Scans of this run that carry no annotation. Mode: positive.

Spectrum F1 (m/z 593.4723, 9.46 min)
[593.4739, 999], [591.4661, 245], [311.2199, 139], [457.3616, 64], [590.4474, 53], [458.3644, 50], [315.1936, 38], [311.1440, 37], [527.3922, 35], [312.3229, 31], [312.2115, 29], [589.4822, 28], [309.1902, 27], [591.3848, 23]

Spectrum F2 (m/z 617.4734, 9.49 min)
[333.2017, 999], [334.2030, 168], [617.4759, 162], [361.2365, 151], [331.1874, 58], [615.4523, 54], [305.1779, 52], [331.2199, 37], [275.1273, 35], [362.2410, 30]

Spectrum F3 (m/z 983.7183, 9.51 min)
[983.7197, 999], [335.2177, 79], [671.4827, 73], [685.4733, 53], [672.4957, 51], [686.4725, 34], [981.7090, 24], [336.2249, 18], [686.3958, 15], [687.4722, 15], [980.7716, 15], [981.7717, 15], [980.7057, 14], [782.5649, 14]

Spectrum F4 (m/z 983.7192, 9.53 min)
[983.7210, 999], [671.4852, 102], [335.2226, 70], [685.4692, 60], [672.4875, 55], [981.7578, 35], [981.6636, 33], [686.4428, 28], [226.9485, 24], [335.1890, 24], [979.6585, 23], [980.7039, 23], [918.6531, 18], [979.7244, 18]

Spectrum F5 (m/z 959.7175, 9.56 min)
[959.7178, 999], [956.6959, 198], [955.6886, 167], [957.7002, 143], [335.2192, 81], [226.9487, 66], [956.6191, 55], [647.4841, 52], [629.4789, 45], [353.2239, 44], [703.4830, 41], [956.5684, 38], [956.7785, 30], [336.2263, 25]

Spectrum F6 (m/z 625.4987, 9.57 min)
[625.5010, 999], [315.1543, 541], [622.0269, 179], [369.2607, 96], [317.1712, 92], [343.2176, 86], [311.2161, 60], [623.0402, 58], [316.1479, 58], [623.4859, 53], [345.2004, 34], [540.0161, 32], [622.9924, 27], [341.2112, 24]

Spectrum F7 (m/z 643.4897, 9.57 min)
[317.1709, 999], [329.2064, 711], [643.4919, 461], [641.4932, 353], [301.1380, 217], [333.1971, 214], [318.1724, 194], [361.2325, 187], [640.4938, 149], [330.2104, 135], [641.5464, 121], [359.2248, 110], [303.1592, 94], [357.2065, 73]

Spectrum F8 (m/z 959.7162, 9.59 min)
[959.7191, 999], [956.6911, 138], [955.6968, 108], [957.7034, 90], [353.2266, 57], [335.2055, 39], [703.4708, 37], [629.4765, 33], [647.4992, 31], [648.5016, 23], [349.1761, 19], [956.5183, 19], [955.5652, 19], [629.4266, 19]

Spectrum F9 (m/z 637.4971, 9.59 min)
[637.5009, 999], [635.5193, 70], [635.4706, 63], [329.2072, 60], [634.4685, 56], [634.5020, 43], [327.1927, 39], [634.3581, 23], [226.9584, 22], [301.1179, 22], [158.9637, 20], [351.2000, 20], [357.1860, 18], [353.2050, 16]

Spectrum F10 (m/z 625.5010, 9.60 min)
[625.5009, 999], [315.1564, 793], [622.0332, 479], [317.1657, 103], [343.2150, 96], [316.1398, 91], [316.1239, 75], [623.4903, 72], [369.2633, 72], [477.9911, 72], [315.0964, 61], [341.2079, 61], [622.5056, 56], [623.0370, 51]

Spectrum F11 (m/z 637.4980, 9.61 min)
[637.5005, 999], [635.4922, 138], [327.1908, 93], [634.4984, 83], [226.9480, 59], [329.2151, 51], [158.9653, 51], [357.2043, 35], [329.1613, 28], [325.1715, 24], [357.2438, 24], [311.2822, 21], [225.1138, 21], [359.2497, 21]

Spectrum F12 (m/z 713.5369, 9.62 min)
[401.2277, 999], [713.5278, 318], [402.2308, 265], [711.5205, 108], [429.2571, 56], [431.2385, 52], [401.1059, 48], [403.2405, 48], [399.2077, 43], [431.2709, 33]

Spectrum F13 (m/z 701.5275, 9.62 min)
[701.5308, 999], [699.5199, 298], [699.4707, 161], [417.2587, 155], [698.5689, 137], [401.2302, 124], [698.5242, 73], [391.2407, 59], [415.2348, 58], [633.4983, 54], [226.9561, 51], [403.2353, 47], [158.9614, 46], [413.2621, 42]

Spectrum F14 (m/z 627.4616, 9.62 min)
[315.1558, 999], [625.4990, 866], [627.4672, 424], [317.1681, 359], [345.2003, 231], [316.1641, 197], [341.2112, 150], [158.9666, 134], [343.1941, 112], [625.4124, 108], [343.2244, 97], [226.9574, 92], [473.3823, 90], [319.1764, 86]

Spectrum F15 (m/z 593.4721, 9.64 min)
[593.4720, 999], [591.4726, 113], [335.2573, 50], [457.3586, 26], [590.5069, 17], [590.4251, 15], [309.1668, 14], [333.2530, 14], [142.1214, 13], [225.0135, 13], [223.0999, 12], [311.1703, 12], [225.1138, 11], [337.2010, 11]

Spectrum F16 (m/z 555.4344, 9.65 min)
[243.1354, 999], [215.1060, 737], [553.4266, 414], [553.4716, 291], [552.4611, 224], [273.1833, 181], [158.9648, 139], [216.9231, 117], [243.0982, 115], [552.6338, 114], [244.1374, 95], [216.1082, 78], [142.9191, 71], [226.9639, 70]

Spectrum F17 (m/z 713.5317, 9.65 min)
[401.2268, 999], [402.2266, 205], [711.5158, 137], [399.2128, 101], [429.2239, 79], [403.2326, 72], [429.2666, 70], [433.2556, 58], [431.2674, 51], [427.2440, 48], [399.1571, 41], [649.4979, 34], [431.2044, 34], [457.2887, 32]

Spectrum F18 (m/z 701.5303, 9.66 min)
[699.5165, 999], [226.9469, 629], [417.2643, 574], [698.5383, 551], [635.4617, 546], [401.2270, 537], [699.4675, 440], [636.4602, 354], [415.2456, 344], [417.2368, 344], [158.9640, 328], [418.2620, 304], [419.2632, 298], [375.2163, 296]

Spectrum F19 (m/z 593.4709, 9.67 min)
[593.4750, 999], [591.4782, 158], [590.4597, 57], [591.4073, 49], [334.2482, 46], [527.4053, 38], [590.5217, 34], [311.1876, 33], [457.3585, 28], [226.9602, 24], [97.0733, 24], [333.2307, 23], [591.3671, 23], [189.0186, 22]

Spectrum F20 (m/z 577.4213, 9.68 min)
[209.0780, 999], [577.4237, 211], [277.1779, 153], [210.0822, 117], [575.4778, 111], [575.4408, 67], [209.0125, 39], [575.3868, 33], [574.4506, 32], [574.5092, 31]

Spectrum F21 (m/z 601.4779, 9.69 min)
[317.2063, 999], [291.1892, 393], [601.4758, 376], [318.2097, 240], [261.1412, 219], [599.4726, 136], [345.2245, 96], [319.1902, 92], [200.9548, 80], [292.1956, 73], [289.1705, 72], [317.1339, 62], [158.9605, 51], [343.2180, 51]

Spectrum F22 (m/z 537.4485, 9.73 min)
[537.4463, 999], [253.1777, 91], [311.2947, 82], [535.4639, 79], [256.2597, 74], [227.1483, 59], [218.9183, 43], [284.2260, 43], [535.3163, 43], [535.3976, 43], [300.2756, 42], [205.1945, 41]

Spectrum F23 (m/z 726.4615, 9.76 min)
[685.4337, 999], [686.4368, 442], [687.4395, 102]

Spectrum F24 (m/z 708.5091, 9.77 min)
[495.2596, 999], [551.3255, 818], [607.3914, 679], [706.5959, 502], [663.4593, 389], [496.2667, 381], [608.4011, 313], [552.3255, 252], [439.2028, 161], [664.4404, 148], [552.2787, 122], [495.1697, 108], [705.5181, 90], [607.2824, 83]

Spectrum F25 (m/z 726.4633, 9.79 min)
[685.4352, 999], [686.4383, 451], [687.4426, 104]

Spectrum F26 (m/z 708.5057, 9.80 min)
[495.2622, 999], [551.3279, 994], [607.3856, 742], [706.5969, 577], [663.4473, 419], [496.2700, 378], [552.3188, 310], [608.3972, 255], [439.2078, 217], [706.5108, 157], [664.4222, 110], [664.4473, 109], [705.5485, 96], [553.3282, 96]

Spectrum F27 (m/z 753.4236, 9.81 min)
[685.4342, 999], [686.4357, 415], [615.5052, 109], [616.5046, 70], [495.2715, 62], [469.2762, 57], [687.4245, 54], [551.3007, 46], [686.3368, 45], [663.4552, 42], [751.5520, 41], [607.3838, 40], [685.2764, 39], [616.4637, 35]

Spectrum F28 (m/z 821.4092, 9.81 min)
[685.4327, 999], [686.4392, 384], [687.4324, 115], [158.9578, 62], [685.2154, 58], [156.1390, 46], [146.9792, 44], [686.2288, 39], [226.9572, 38], [694.5911, 38], [758.4968, 38], [158.1852, 35], [184.0730, 34], [818.6074, 34]

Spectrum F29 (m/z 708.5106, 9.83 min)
[495.2614, 999], [551.3234, 869], [607.3848, 714], [706.5960, 519], [663.4531, 407], [496.2762, 384], [439.2019, 309], [552.3197, 303], [608.3916, 300], [705.5437, 140], [706.4815, 130], [641.5018, 117], [664.4612, 110], [663.3998, 105]

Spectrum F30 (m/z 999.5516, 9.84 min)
[337.1015, 999], [338.1060, 203], [685.4349, 113], [686.4407, 59]

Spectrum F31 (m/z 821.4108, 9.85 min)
[685.4360, 999], [686.4398, 351], [226.9510, 162], [158.9608, 148], [184.0740, 124], [687.4404, 102], [818.6276, 76], [817.5780, 68], [685.2678, 67], [753.5204, 65], [819.6339, 55], [686.3079, 55], [615.4792, 53], [688.4458, 46]

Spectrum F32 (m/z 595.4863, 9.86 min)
[595.4850, 999], [311.2193, 123], [593.4650, 53], [315.1846, 38], [283.1649, 24], [592.4819, 20], [253.1682, 18], [593.3987, 14], [285.1500, 13], [312.2081, 13], [158.9631, 12], [284.1664, 11], [311.0991, 11], [269.1431, 10]

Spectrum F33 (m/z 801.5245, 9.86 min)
[801.5287, 999], [799.6220, 178], [797.6102, 174], [523.3682, 141], [798.6155, 122], [799.5811, 116], [689.3967, 106], [301.1354, 86], [689.3665, 76], [690.4053, 76], [798.5411, 69], [541.3851, 55], [559.2599, 54], [797.4879, 44]

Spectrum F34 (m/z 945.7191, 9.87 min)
[945.7184, 999], [943.6942, 221], [226.9473, 180], [216.9256, 148], [158.9645, 109], [281.1362, 94], [943.5939, 94], [942.5937, 86], [685.4315, 86], [910.6686, 79], [942.7140, 76], [218.9081, 70], [685.3054, 67], [279.1504, 65]

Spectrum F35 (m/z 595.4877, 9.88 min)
[595.4840, 999], [311.2149, 111], [283.1652, 39], [593.4885, 31], [312.2184, 24], [253.1741, 17], [315.1914, 14], [285.1859, 13], [593.3916, 10], [254.1789, 9], [392.9785, 8], [312.3184, 8], [158.9645, 7], [224.1232, 7]

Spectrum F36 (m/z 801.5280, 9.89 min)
[801.5262, 999], [523.3730, 237], [799.5811, 130], [689.4026, 122], [798.6005, 117], [301.1408, 112], [541.3836, 107], [226.9519, 91], [797.6016, 81], [690.4017, 64], [524.3846, 62], [429.2551, 50], [559.2658, 50], [513.3074, 46]

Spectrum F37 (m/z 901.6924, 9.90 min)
[901.6904, 999], [649.5081, 244], [832.5703, 236], [833.5765, 140], [773.5040, 135], [833.5557, 126], [773.4802, 122], [650.5040, 104], [899.6920, 93], [146.9837, 92], [898.6827, 91], [226.9503, 85], [897.7167, 81], [897.6843, 77]

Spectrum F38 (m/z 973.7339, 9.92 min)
[973.7303, 999], [971.7385, 434], [226.9494, 129], [969.7361, 98], [971.5891, 90], [367.2499, 84], [629.4447, 62], [941.7043, 59], [908.6818, 58], [909.6794, 52], [243.9440, 47], [309.1435, 47], [661.4666, 46], [265.2650, 46]

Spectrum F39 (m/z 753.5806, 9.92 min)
[753.5760, 999], [685.4294, 291], [686.4224, 129], [615.5043, 102], [751.5541, 82], [469.2937, 76], [470.2911, 71], [751.5943, 65], [750.5637, 55], [750.6212, 53], [467.2757, 52], [417.2019, 46], [551.3293, 45], [216.9292, 43]

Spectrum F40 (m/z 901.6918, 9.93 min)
[901.6945, 999], [649.5153, 318], [832.5843, 300], [146.9820, 206], [898.6581, 203], [833.5920, 197], [773.5114, 186], [899.6913, 167], [899.6179, 120], [834.6138, 113], [650.5154, 103], [226.9542, 99], [897.6722, 99], [832.4893, 83]

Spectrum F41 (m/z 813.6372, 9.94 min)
[184.0731, 999], [813.6466, 954], [146.9800, 144], [185.0767, 104], [811.5958, 96], [811.5539, 77], [811.6377, 77], [153.1374, 70], [757.5168, 53], [685.4020, 53], [810.6505, 53], [751.5072, 42], [627.5433, 39], [810.5532, 38]

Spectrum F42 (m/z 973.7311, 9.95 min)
[973.7286, 999], [971.7268, 402], [226.9485, 171], [941.7065, 84], [971.5843, 75], [146.9839, 71], [216.9176, 68], [335.2257, 62], [367.2449, 61], [970.7238, 59], [309.1252, 59], [158.9657, 55], [630.5027, 54], [264.2662, 52]

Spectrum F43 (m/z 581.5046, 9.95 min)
[581.5085, 999], [579.4329, 89], [579.4827, 75], [211.0893, 48], [158.9602, 30], [578.6417, 30], [579.6660, 27], [579.3666, 27], [107.9536, 26], [385.2853, 26], [578.6806, 25], [578.4558, 23], [579.5872, 23], [578.5226, 22]

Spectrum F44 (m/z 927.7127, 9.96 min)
[927.7059, 999], [925.6625, 261], [226.9508, 196], [925.7335, 129], [924.6940, 105], [267.1353, 93], [158.9665, 82], [923.7255, 81], [924.6406, 79], [146.9839, 74], [337.1041, 71], [403.2371, 71], [643.3531, 70], [267.1616, 65]

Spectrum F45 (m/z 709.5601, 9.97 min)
[709.5547, 999], [495.2674, 178], [399.2176, 162], [551.3256, 144], [401.2340, 99], [641.5132, 77], [607.3899, 69], [663.4286, 66], [707.5339, 55], [496.2563, 50], [706.5568, 50], [552.3284, 46], [608.3923, 40], [429.2961, 37]

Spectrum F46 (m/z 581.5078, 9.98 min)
[581.5084, 999], [211.1007, 93], [579.4809, 65], [209.0855, 55], [579.4254, 48], [295.2016, 36], [228.1307, 33], [158.9613, 32], [578.4931, 32], [191.1829, 29], [321.0102, 26], [270.1302, 25], [301.2158, 24]

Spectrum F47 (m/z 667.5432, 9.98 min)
[667.5485, 999], [665.5347, 472], [233.0699, 180], [226.9455, 145], [601.4233, 142], [317.1714, 98], [665.4240, 72], [317.1448, 71], [161.1337, 65], [664.4688, 62], [496.2392, 60], [327.1927, 56], [158.9551, 53], [603.4918, 52]

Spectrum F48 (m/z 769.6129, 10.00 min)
[769.6183, 999], [226.9520, 102], [184.0700, 68], [767.5460, 60], [767.4951, 33], [485.3052, 32], [194.1602, 30], [362.9238, 25], [734.5961, 25], [766.6042, 25], [184.0469, 23], [401.2405, 23], [767.6451, 22], [766.5807, 21]

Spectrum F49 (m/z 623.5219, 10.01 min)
[623.5273, 999], [540.0046, 126], [621.5049, 85], [558.0146, 81], [393.9689, 79], [311.2956, 54], [477.9978, 49], [309.9608, 49], [475.9931, 41], [264.2797, 38], [185.9874, 37], [170.0553, 36], [105.0401, 34], [343.1975, 34]

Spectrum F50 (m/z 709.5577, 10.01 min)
[709.5555, 999], [707.5323, 303], [641.4468, 279], [607.4033, 255], [642.4386, 237], [399.2164, 222], [551.3266, 211], [401.2354, 190], [706.5417, 184], [495.2627, 164], [219.0557, 162], [427.2821, 155], [285.1296, 151], [219.0150, 120]

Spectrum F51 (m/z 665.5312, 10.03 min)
[665.5325, 999], [495.2631, 74], [663.5065, 61], [337.1031, 59], [253.1407, 32], [226.9536, 31], [662.5070, 30], [551.3147, 28], [663.4269, 17], [365.2007, 16], [357.1889, 16], [383.1377, 15], [607.4058, 15], [496.2538, 15]

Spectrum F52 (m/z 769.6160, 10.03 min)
[769.6179, 999], [184.0706, 134], [226.9568, 66], [485.3155, 43], [767.5543, 38], [767.6108, 36], [283.2663, 30], [487.3306, 26], [209.0824, 26], [766.6295, 25], [767.4625, 22], [294.9286, 20], [461.2887, 19], [362.9271, 17]

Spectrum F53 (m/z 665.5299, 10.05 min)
[665.5342, 999], [663.5060, 130], [337.1042, 109], [495.2602, 104], [662.5419, 56], [226.9535, 44], [662.5031, 39], [327.1880, 38], [338.1151, 32], [439.1846, 31], [469.3020, 30], [329.2032, 30], [496.2586, 29], [327.0742, 28]

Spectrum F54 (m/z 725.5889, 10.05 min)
[685.4328, 999], [725.5892, 425], [686.4396, 413], [687.4329, 78]

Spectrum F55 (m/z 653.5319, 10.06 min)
[653.5298, 999], [315.1567, 223], [369.2596, 94], [651.5201, 73], [651.5491, 64], [650.5388, 62], [317.1712, 37], [500.4107, 37], [337.0969, 34], [316.1661, 34], [311.2090, 28], [501.4289, 25], [650.4025, 20], [343.2228, 18]

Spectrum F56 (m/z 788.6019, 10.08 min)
[720.6094, 999], [721.6124, 473], [184.0746, 226], [418.2477, 189], [722.6204, 119], [785.5966, 47], [786.5753, 45], [419.2488, 38]

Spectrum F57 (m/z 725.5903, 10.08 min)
[685.4335, 999], [725.5924, 668], [686.4359, 382], [687.4420, 83], [685.3064, 56], [401.2250, 51], [723.5855, 36], [723.5192, 31]

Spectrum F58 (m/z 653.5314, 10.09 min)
[653.5297, 999], [650.5311, 95], [369.2614, 89], [315.1552, 77], [343.2054, 57], [651.5396, 50], [651.4552, 45], [311.2175, 41], [337.1033, 41], [583.4662, 38], [501.4194, 35], [269.1693, 31], [345.2433, 30], [373.2324, 30]

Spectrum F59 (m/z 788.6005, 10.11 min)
[720.6119, 999], [721.6132, 437], [418.2517, 209], [722.6162, 141], [184.0741, 115], [419.2578, 46], [785.5769, 39], [788.6004, 34], [720.4412, 33]

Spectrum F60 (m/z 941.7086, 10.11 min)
[941.7083, 999], [335.2159, 133], [629.4726, 102], [685.4702, 55], [630.4908, 36], [629.4113, 35], [939.7099, 28], [336.2121, 25], [630.4308, 22], [939.6532, 21], [686.4659, 18], [938.7159, 17], [631.4838, 14], [335.1673, 14]

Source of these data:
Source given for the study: animalia
Acquired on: maXis
Preparation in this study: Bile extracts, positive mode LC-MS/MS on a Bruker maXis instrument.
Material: bile
Method: positive mode LC-MS/MS, maXis
Data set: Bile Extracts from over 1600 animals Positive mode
